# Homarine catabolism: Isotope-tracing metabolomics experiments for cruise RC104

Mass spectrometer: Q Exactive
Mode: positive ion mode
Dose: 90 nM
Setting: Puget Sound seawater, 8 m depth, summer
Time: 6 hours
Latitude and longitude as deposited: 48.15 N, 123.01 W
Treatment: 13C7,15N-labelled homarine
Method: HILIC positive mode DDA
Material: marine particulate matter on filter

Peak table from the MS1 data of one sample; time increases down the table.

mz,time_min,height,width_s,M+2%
148.0967,7.43,1.1e4,27,-
365.2041,7.43,8.7e3,12,-
151.1441,7.43,8.1e3,9,-
165.0639,7.43,7.9e3,32,-
103.9559,7.43,7.1e3,18,-
89.0602,7.43,6.9e3,67,-
160.0604,7.45,1.1e4,28,-
310.1289,7.45,1.0e4,15,-
106.9719,7.45,9.1e3,42,-
185.0920,7.45,8.8e3,30,-
131.0815,7.45,7.8e3,73,-
168.9459,7.47,1.1e4,63,-
256.0587,7.47,1.1e4,32,-
229.1990,7.47,8.3e3,38,-
166.9749,7.47,7.2e3,61,-
126.7030,7.47,7.0e3,9,-
187.1076,7.47,6.9e3,59,-
199.1692,7.47,6.9e3,8,-
127.4441,7.47,6.7e3,9,-
117.0661,7.49,1.2e4,83,-
156.1018,7.49,7.5e3,14,-
246.1446,7.51,1.4e4,51,-
172.0967,7.51,1.3e4,92,-
347.1809,7.51,1.0e4,16,-
180.1090,7.51,8.4e3,38,-
292.9079,7.51,6.6e3,32,-
175.0826,7.53,3.3e4,15,-
214.0644,7.53,2.1e4,134,-
95.0492,7.53,1.5e4,9,-
236.1242,7.53,1.1e4,23,-
235.0901,7.53,1.1e4,22,-
188.9415,7.53,7.5e3,38,-
162.1124,7.56,4.7e4,22,-
175.0889,7.56,1.7e4,14,-
195.1226,7.56,1.1e4,22,-
234.0562,7.56,1.0e4,24,-
226.1035,7.56,8.4e3,17,-
127.0503,7.56,7.5e3,39,-
206.0249,7.58,1.6e4,45,-
116.0021,7.58,7.5e3,28,-
158.1175,7.60,8.7e3,25,-
121.9732,7.60,8.4e3,32,-
142.0542,7.63,9.3e3,55,-
100.0793,7.63,7.6e3,14,-
400.2437,7.63,7.1e3,18,-
137.9802,7.63,6.5e3,48,-
289.1754,7.65,8.5e3,33,-
176.1431,7.65,7.9e3,7,-
158.9860,7.68,1.1e4,27,-
172.1524,7.68,9.6e3,89,-
202.9214,7.68,9.1e3,46,-
271.9965,7.68,8.4e3,32,-
118.4184,7.70,2.8e4,7,-
120.1019,7.70,1.6e4,19,-
213.0941,7.70,1.2e4,32,-
109.1015,7.70,9.4e3,66,-
111.0393,7.70,8.2e3,32,-
330.2636,7.70,7.5e3,16,-
63.0641,7.70,7.4e3,14,-
162.0760,7.72,5.6e4,23,-
189.1233,7.72,3.7e4,19,-
192.1229,7.72,2.6e4,26,-
78.9563,7.72,2.0e4,114,-
95.0495,7.72,1.6e4,15,-
110.0716,7.72,1.2e4,13,-
186.1852,7.72,9.6e3,83,-
137.0266,7.72,9.1e3,8,-
179.0047,7.74,4.2e4,13,-
158.0811,7.74,1.5e4,19,-
258.1562,7.74,1.0e4,15,-
306.1809,7.74,7.8e3,14,-
272.1426,7.74,6.5e3,9,-
540.1819,7.76,1.2e4,9,-
347.1808,7.76,1.1e4,9,-
84.0579,7.78,2.9e4,71,-
123.0071,7.78,1.5e4,25,-
237.9871,7.78,1.2e4,9,-
239.1421,7.78,8.1e3,12,-
62.9824,7.81,4.4e4,103,-
122.5473,7.81,3.2e4,5,-
102.0553,7.81,2.2e4,25,-
288.2892,7.81,1.6e4,12,-
137.1073,7.81,1.3e4,15,-
203.9555,7.81,1.1e4,37,-
222.1123,7.81,9.9e3,23,-
118.1093,7.83,5.6e4,14,-
274.0567,7.83,2.3e4,98,-
124.0039,7.83,1.8e4,23,-
140.0211,7.83,1.5e4,19,-
270.1479,7.83,1.1e4,16,-
153.0505,7.83,9.8e3,64,-
82.5376,7.83,9.4e3,27,-
202.9178,7.85,1.8e4,47,-
117.9678,7.85,1.5e4,22,-
166.0498,7.85,1.5e4,40,-
118.1054,7.87,3.0e4,20,-
118.1442,7.87,2.2e4,9,-
162.9843,7.87,1.7e4,12,-
118.1193,7.87,1.5e4,8,-
118.0594,7.87,1.4e4,24,-
